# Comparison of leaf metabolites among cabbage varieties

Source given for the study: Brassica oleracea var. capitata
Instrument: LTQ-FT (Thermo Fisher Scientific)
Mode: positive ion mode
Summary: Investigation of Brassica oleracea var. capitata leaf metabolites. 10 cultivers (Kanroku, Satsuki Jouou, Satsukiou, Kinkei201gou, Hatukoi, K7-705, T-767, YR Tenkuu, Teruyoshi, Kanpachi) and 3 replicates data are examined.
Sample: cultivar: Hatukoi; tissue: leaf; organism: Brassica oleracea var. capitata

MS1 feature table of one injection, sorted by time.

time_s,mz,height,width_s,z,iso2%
346,812.923,1.4e4,23,-,-
346,835.413,1.1e4,37,-,-
346,611.268,1.0e4,13,-,-
346,265.956,9.4e3,27,-,-
346,267.953,8.2e3,8,-,-
351,1119.730,5.4e4,13,-,-
351,1362.271,5.1e4,13,-,-
351,541.283,5.0e4,17,-,-
351,641.272,5.0e4,11,-,-
351,811.442,4.6e4,13,-,-
351,1114.558,4.6e4,13,1,-
351,1101.632,4.4e4,21,-,-
351,1101.741,4.3e4,15,-,-
351,819.419,4.2e4,13,-,-
351,811.404,3.6e4,19,-,-
351,534.938,3.4e4,13,-,-
351,570.327,3.0e4,13,2,-
351,269.948,3.0e4,8,-,-
351,579.271,2.5e4,11,-,-
351,657.268,2.5e4,10,-,-
351,1116.061,2.3e4,8,-,-
351,1362.772,2.0e4,27,-,-
351,626.347,1.7e4,15,-,-
351,1080.893,1.7e4,11,-,-
351,829.393,1.6e4,13,-,-
351,608.275,1.5e4,13,-,-
351,611.301,1.5e4,10,-,-
351,608.267,1.4e4,31,-,-
351,1101.557,1.2e4,21,-,-
351,308.978,1.1e4,13,-,-
351,818.366,1.1e4,10,-,-
351,1122.550,1.0e4,11,-,-
351,1114.522,9.8e3,19,-,-
351,1220.569,9.2e3,11,-,-
351,309.009,7.7e3,15,-,-
355,235.179,3.4e4,11,-,-
362,811.376,5.4e4,10,-,-
362,235.176,3.7e4,10,-,-
362,311.992,3.6e4,5,-,-
362,312.998,3.3e4,10,-,-
